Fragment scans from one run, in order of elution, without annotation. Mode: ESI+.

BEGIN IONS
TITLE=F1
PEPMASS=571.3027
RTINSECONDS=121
187.107 49
197.126 11
213.086 16
215.139 50
217.135 10
230.113 100
231.115 15
243.133 21
245.127 10
268.092 28
286.102 18
331.159 10
367.160 10
428.212 19
END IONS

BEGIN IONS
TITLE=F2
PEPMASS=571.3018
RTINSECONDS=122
185.055 8
187.108 49
188.109 7
197.128 9
213.086 14
215.139 42
217.132 8
230.113 100
231.115 9
243.132 24
268.092 28
286.102 18
331.161 9
428.210 11
END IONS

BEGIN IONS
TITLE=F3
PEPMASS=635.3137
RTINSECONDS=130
136.076 35
181.096 49
215.138 44
244.129 79
244.165 68
245.094 37
292.128 36
328.164 43
341.181 100
342.182 23
391.233 30
392.161 59
571.322 49
635.319 97
END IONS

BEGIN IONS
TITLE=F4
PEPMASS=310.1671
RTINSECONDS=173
84.082 21
104.053 22
120.081 41
129.103 34
130.086 42
147.113 48
209.129 7
217.134 52
218.138 8
226.155 19
244.165 100
245.130 13
245.167 19
300.170 16
END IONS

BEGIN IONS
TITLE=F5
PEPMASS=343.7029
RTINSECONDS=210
112.087 47
113.071 11
120.081 14
127.087 24
154.098 16
155.082 30
157.108 19
169.109 87
186.135 42
197.104 47
214.130 100
217.134 24
229.154 30
311.182 20
END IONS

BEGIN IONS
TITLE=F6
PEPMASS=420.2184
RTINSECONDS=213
120.082 13
127.086 21
155.082 100
183.149 54
217.134 60
218.136 12
231.098 85
240.170 20
245.129 36
252.134 31
302.149 12
337.224 51
365.220 10
399.202 21
END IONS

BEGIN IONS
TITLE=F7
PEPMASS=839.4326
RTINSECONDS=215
155.082 13
183.149 17
230.113 25
245.128 15
252.135 17
337.224 66
338.227 14
365.218 83
366.221 17
594.325 62
595.314 50
596.314 15
609.339 26
839.441 100
END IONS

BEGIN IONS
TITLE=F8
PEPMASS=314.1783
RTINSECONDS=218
120.080 38
127.087 12
136.077 10
155.081 15
156.075 7
165.075 10
166.094 8
201.137 7
217.134 100
218.137 19
245.128 40
246.132 13
280.226 7
302.149 13
END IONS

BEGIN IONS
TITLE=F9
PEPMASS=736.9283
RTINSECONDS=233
116.070 6
183.149 5
200.138 7
201.139 13
211.144 6
213.124 100
214.126 11
229.134 13
257.128 20
326.207 7
411.203 6
593.341 6
621.338 10
638.347 6
END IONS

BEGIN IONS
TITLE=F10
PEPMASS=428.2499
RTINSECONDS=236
130.065 100
155.061 18
169.076 54
169.133 25
171.113 24
197.128 31
199.108 29
225.139 27
263.139 29
282.160 20
296.196 18
298.175 90
314.149 34
397.243 28
END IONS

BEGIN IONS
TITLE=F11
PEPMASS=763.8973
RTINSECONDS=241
147.076 20
183.149 9
217.134 8
227.104 8
229.153 9
244.129 100
245.131 19
263.138 7
326.205 16
337.223 14
360.191 7
365.219 13
609.335 6
656.323 11
END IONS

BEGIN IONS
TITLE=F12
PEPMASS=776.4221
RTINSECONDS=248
197.128 14
217.133 10
230.113 16
245.113 100
246.116 13
296.197 16
331.160 10
342.181 14
473.274 56
474.278 51
475.280 11
583.322 26
707.407 10
725.416 16
END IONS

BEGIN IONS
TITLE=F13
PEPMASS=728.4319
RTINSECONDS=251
120.081 6
157.097 5
195.112 6
213.123 6
217.133 8
229.153 13
245.127 9
256.164 6
279.171 7
360.190 7
376.222 16
473.274 100
474.277 34
475.282 6
END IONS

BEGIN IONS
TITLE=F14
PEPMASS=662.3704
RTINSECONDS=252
116.071 43
120.080 31
136.075 72
183.148 36
217.134 100
229.155 57
230.116 29
231.096 28
245.119 100
263.138 41
298.177 45
305.144 42
326.207 46
360.189 71
END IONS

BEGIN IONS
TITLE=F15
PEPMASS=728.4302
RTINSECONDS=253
120.081 11
211.142 11
213.123 37
217.132 16
229.153 36
230.113 10
245.124 15
279.169 9
326.209 8
342.184 8
360.191 10
376.222 14
473.275 100
474.277 31
END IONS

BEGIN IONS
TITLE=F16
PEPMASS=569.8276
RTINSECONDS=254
86.097 54
120.081 75
171.148 78
185.165 55
217.134 71
227.103 88
229.153 78
230.114 53
243.134 56
245.120 100
342.181 91
358.203 83
427.268 55
455.262 88
END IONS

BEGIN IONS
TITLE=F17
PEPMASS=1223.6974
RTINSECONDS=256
326.206 24
344.181 24
455.260 23
473.274 20
583.323 49
584.328 28
752.464 16
880.527 83
881.529 38
926.497 100
927.495 83
928.500 17
1025.560 24
1223.696 96
END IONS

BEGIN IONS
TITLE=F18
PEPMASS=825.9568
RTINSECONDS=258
197.127 20
199.107 17
227.103 37
230.113 28
296.196 27
331.160 22
344.181 100
345.183 19
455.263 19
473.274 16
583.323 41
707.406 19
725.415 36
726.419 17
END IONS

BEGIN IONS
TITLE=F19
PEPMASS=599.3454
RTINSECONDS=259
120.081 26
169.133 32
183.148 56
197.129 54
211.144 38
217.133 41
229.155 29
230.113 47
245.130 29
247.118 96
275.112 40
296.195 36
376.221 36
473.274 100
END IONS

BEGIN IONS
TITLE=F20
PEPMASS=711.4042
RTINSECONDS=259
199.107 45
227.102 60
229.118 25
247.129 13
296.195 11
298.175 25
342.180 17
344.181 100
345.184 22
397.243 34
455.263 16
496.311 28
583.320 34
584.326 13
END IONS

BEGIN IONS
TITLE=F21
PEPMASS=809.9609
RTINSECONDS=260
195.112 5
197.128 5
200.139 8
215.139 4
228.133 4
229.154 8
263.139 42
264.142 8
326.206 4
360.191 100
361.193 23
638.348 8
END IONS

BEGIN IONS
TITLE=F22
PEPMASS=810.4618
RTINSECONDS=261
195.111 5
200.138 5
229.153 8
263.139 47
264.142 11
308.196 6
326.207 6
344.182 5
360.191 100
361.195 31
409.244 6
473.275 8
638.345 8
639.352 5
END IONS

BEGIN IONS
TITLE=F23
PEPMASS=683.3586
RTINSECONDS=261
116.068 20
169.131 19
183.149 27
211.144 28
213.086 29
217.132 17
229.154 43
230.114 100
245.125 45
263.137 22
326.205 41
360.196 24
473.275 20
474.276 19
END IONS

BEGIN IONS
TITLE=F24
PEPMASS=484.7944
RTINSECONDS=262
120.081 25
169.133 30
171.113 24
197.128 49
199.107 53
279.169 16
280.166 20
296.196 41
298.175 100
299.178 17
369.249 22
395.264 17
397.243 98
398.246 19
END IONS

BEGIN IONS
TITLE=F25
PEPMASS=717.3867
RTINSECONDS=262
169.133 37
245.113 100
246.117 14
310.140 25
342.181 20
381.212 26
409.207 58
410.209 16
455.263 22
480.280 12
508.276 36
509.278 13
583.322 40
584.324 17
END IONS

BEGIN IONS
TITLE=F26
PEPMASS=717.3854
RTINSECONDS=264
169.134 55
183.147 34
229.154 57
244.130 26
245.113 100
255.111 45
283.107 24
310.139 39
326.207 25
381.215 28
409.206 48
455.260 26
508.271 34
583.322 64
END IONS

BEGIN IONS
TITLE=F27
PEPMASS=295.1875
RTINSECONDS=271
84.080 8
98.099 9
103.057 6
110.072 7
147.054 18
148.059 7
151.093 6
164.045 11
169.130 10
226.152 7
231.124 11
232.125 11
293.142 13
295.187 100
END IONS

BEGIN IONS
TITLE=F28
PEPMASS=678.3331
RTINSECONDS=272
116.070 8
183.150 52
211.143 52
229.153 23
240.052 10
244.131 8
258.063 18
325.140 100
326.143 14
326.206 23
353.134 48
354.138 12
450.189 13
473.275 7
END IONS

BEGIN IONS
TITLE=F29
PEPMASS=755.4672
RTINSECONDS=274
156.138 17
195.111 5
217.133 8
245.126 9
255.206 10
279.170 6
283.199 5
342.180 6
360.190 6
376.223 13
377.221 4
473.274 100
474.276 27
475.278 7
END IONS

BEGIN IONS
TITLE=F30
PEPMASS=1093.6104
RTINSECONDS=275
227.102 33
229.116 9
344.180 100
345.184 17
455.264 13
472.237 9
473.273 21
583.321 22
584.327 9
926.495 29
927.494 20
928.497 9
1032.602 8
1033.596 8
END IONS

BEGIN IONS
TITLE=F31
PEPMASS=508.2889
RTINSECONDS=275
110.070 21
116.070 24
129.104 15
156.101 36
183.150 19
211.144 18
229.154 40
252.148 71
253.151 22
281.149 100
282.150 20
326.205 30
365.233 20
508.290 32
END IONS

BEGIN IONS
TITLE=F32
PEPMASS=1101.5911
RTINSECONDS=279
227.100 13
229.156 10
245.113 13
326.208 14
337.222 7
342.187 7
344.179 16
365.214 9
366.215 13
594.324 11
1083.543 22
1084.547 12
1084.563 11
1101.589 100
END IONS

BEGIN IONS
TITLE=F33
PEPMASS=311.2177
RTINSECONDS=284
86.097 12
103.055 14
105.071 15
110.071 21
120.080 100
130.063 11
145.079 11
178.060 28
179.081 10
206.057 26
211.125 11
273.135 29
293.164 21
311.217 13
END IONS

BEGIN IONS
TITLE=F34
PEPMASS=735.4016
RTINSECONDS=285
91.054 8
129.053 7
147.064 21
229.153 8
252.149 9
253.106 15
263.137 8
351.217 14
359.147 23
360.189 6
379.210 6
381.129 100
622.316 11
735.401 46
END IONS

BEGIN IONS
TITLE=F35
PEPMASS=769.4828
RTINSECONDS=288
129.102 8
170.153 18
183.148 9
195.114 14
211.146 8
217.133 8
245.126 9
279.167 10
297.211 9
360.189 9
376.221 15
473.274 100
474.277 49
475.280 10
END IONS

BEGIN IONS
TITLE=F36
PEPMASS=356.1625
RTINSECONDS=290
100.041 7
110.071 7
154.056 7
163.120 13
169.077 12
177.137 6
178.144 6
197.110 100
198.112 7
199.108 10
211.126 40
212.130 7
245.140 7
308.196 9
END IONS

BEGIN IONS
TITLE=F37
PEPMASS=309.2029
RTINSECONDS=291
114.091 12
144.080 7
148.100 8
149.108 64
163.121 35
164.130 100
165.138 25
197.110 58
197.201 12
198.186 7
266.164 16
293.257 17
294.159 42
309.202 16
END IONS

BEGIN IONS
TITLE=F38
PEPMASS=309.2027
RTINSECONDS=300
110.070 19
120.080 11
126.075 8
136.078 13
138.065 8
149.134 10
155.084 8
156.150 9
177.137 11
195.028 8
205.101 9
292.124 9
297.674 9
309.202 100
END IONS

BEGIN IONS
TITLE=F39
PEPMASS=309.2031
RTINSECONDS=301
84.082 12
110.074 22
111.016 11
123.124 10
130.061 13
140.020 10
140.114 10
149.115 11
170.055 10
242.748 10
250.168 11
259.084 10
291.229 10
309.202 100
END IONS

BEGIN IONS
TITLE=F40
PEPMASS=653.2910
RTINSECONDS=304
116.068 20
126.055 25
129.102 21
167.119 26
217.118 69
229.154 23
230.115 19
244.127 33
296.100 25
298.153 68
324.097 100
325.098 50
326.206 39
493.241 21
END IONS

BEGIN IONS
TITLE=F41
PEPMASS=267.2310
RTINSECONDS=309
137.072 25
149.107 61
151.121 37
163.121 32
164.130 43
165.101 100
165.135 44
166.107 66
179.117 81
180.125 90
181.132 66
195.148 98
196.151 30
265.190 84
END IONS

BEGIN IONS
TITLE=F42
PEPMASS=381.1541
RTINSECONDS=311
84.082 11
105.034 100
118.037 7
122.068 7
134.070 6
135.099 6
146.036 6
146.062 7
163.060 6
172.071 6
186.104 13
231.124 17
298.191 7
381.154 27
END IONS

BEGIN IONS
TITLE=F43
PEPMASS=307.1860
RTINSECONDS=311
155.058 9
180.044 6
205.076 100
206.080 14
211.051 13
229.059 5
233.070 63
234.073 5
261.064 65
262.070 11
279.075 84
280.078 13
307.184 10
END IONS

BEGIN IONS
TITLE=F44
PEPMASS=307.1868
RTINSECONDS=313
91.052 8
120.081 8
131.070 5
155.059 6
205.075 100
206.074 9
233.072 43
234.074 12
261.066 53
262.067 11
279.076 76
280.078 18
289.056 6
307.185 11
END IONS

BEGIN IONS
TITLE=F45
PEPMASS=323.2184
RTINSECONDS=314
107.082 9
108.095 10
110.072 14
129.102 8
133.096 9
143.080 8
179.153 8
191.037 9
197.101 8
208.095 9
250.149 8
276.170 9
277.092 9
323.218 100
END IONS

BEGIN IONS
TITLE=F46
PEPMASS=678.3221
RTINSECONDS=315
116.070 27
183.150 84
184.148 12
211.142 65
229.153 14
240.040 16
258.050 34
325.128 100
326.132 25
326.207 29
353.123 55
354.127 24
451.185 11
531.278 11
END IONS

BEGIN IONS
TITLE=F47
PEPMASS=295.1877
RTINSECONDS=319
102.058 12
110.071 12
120.083 13
185.092 11
195.129 12
196.051 13
224.044 25
225.053 14
253.041 13
280.060 63
281.067 59
282.050 100
283.055 21
295.187 43
END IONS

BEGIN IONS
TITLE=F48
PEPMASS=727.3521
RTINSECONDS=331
116.071 15
183.149 36
184.149 7
211.143 54
229.156 7
307.083 14
326.205 31
374.159 100
375.163 21
402.155 32
403.156 11
499.205 9
612.293 6
613.289 4
END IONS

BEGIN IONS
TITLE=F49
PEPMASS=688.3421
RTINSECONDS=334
116.072 13
183.149 79
184.152 17
211.144 77
212.146 7
229.154 12
250.060 11
268.071 31
326.206 21
335.149 100
336.151 26
363.143 54
364.148 17
460.198 12
END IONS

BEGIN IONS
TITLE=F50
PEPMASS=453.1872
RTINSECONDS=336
91.073 7
107.087 9
110.072 8
116.076 8
133.065 14
136.076 8
145.058 7
164.131 7
166.082 8
297.164 7
319.112 9
341.256 8
363.187 7
453.187 100
END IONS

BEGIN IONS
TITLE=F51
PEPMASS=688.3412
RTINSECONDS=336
116.070 24
183.149 47
184.148 13
211.143 60
229.154 24
268.070 31
326.207 34
335.149 100
336.157 22
363.142 61
364.146 23
453.189 15
460.197 19
622.027 11
END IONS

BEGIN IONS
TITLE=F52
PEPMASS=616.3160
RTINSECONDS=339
116.071 73
152.062 61
227.085 55
229.012 55
229.154 78
264.141 70
274.965 59
298.193 59
320.049 70
325.224 84
360.148 59
422.690 62
533.204 55
540.011 100
END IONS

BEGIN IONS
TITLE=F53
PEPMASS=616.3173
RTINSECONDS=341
86.103 28
244.128 29
260.204 28
280.151 35
309.203 33
310.200 30
327.233 37
331.184 100
515.282 29
540.009 35
558.021 29
577.317 27
613.486 31
616.316 72
END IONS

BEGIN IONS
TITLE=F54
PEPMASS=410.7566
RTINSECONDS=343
81.069 23
95.085 29
109.100 19
127.086 100
130.065 23
144.080 31
155.082 68
156.083 22
159.092 80
175.118 31
256.143 34
276.164 33
326.159 21
341.162 21
END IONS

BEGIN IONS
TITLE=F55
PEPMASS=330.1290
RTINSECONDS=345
136.088 36
151.112 62
164.118 31
178.133 74
179.138 40
192.148 74
204.147 32
206.163 45
207.171 68
208.107 100
208.173 28
236.139 77
251.162 75
330.130 34
END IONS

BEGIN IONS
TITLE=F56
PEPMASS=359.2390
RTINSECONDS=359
133.068 2
167.059 23
168.064 3
185.070 18
186.074 4
195.053 5
213.064 9
214.069 2
296.117 2
297.122 2
314.129 13
315.131 3
357.254 2
359.239 100
END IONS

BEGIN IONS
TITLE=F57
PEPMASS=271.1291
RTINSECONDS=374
79.056 63
84.082 62
91.053 63
93.072 63
111.983 62
117.091 64
121.104 67
126.981 62
138.128 61
147.121 78
186.219 96
187.222 96
223.020 69
239.086 100
END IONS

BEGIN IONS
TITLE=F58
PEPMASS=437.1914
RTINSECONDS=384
110.079 10
136.974 6
161.100 7
166.083 11
183.147 9
205.038 7
225.150 7
227.127 7
229.155 9
239.144 6
275.121 8
318.182 6
335.203 6
437.190 100
END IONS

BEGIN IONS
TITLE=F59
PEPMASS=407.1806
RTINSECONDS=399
93.068 11
118.987 8
175.119 8
215.067 13
222.125 8
223.077 8
244.082 9
259.115 8
259.808 8
296.146 8
309.145 9
314.128 8
359.245 8
407.181 100
END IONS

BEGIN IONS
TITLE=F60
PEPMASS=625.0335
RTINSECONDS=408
393.968 5
455.985 4
477.988 6
540.004 14
558.013 5
622.028 100
623.031 33
END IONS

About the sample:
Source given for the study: environmental samples
Mass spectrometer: maXis
Study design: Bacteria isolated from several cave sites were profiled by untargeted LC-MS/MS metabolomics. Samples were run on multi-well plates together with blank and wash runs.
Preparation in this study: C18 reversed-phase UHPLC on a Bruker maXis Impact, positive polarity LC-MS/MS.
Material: bacterial isolate
Setting: cave
Dataset: Cave Bacteria Metabolic Profiling
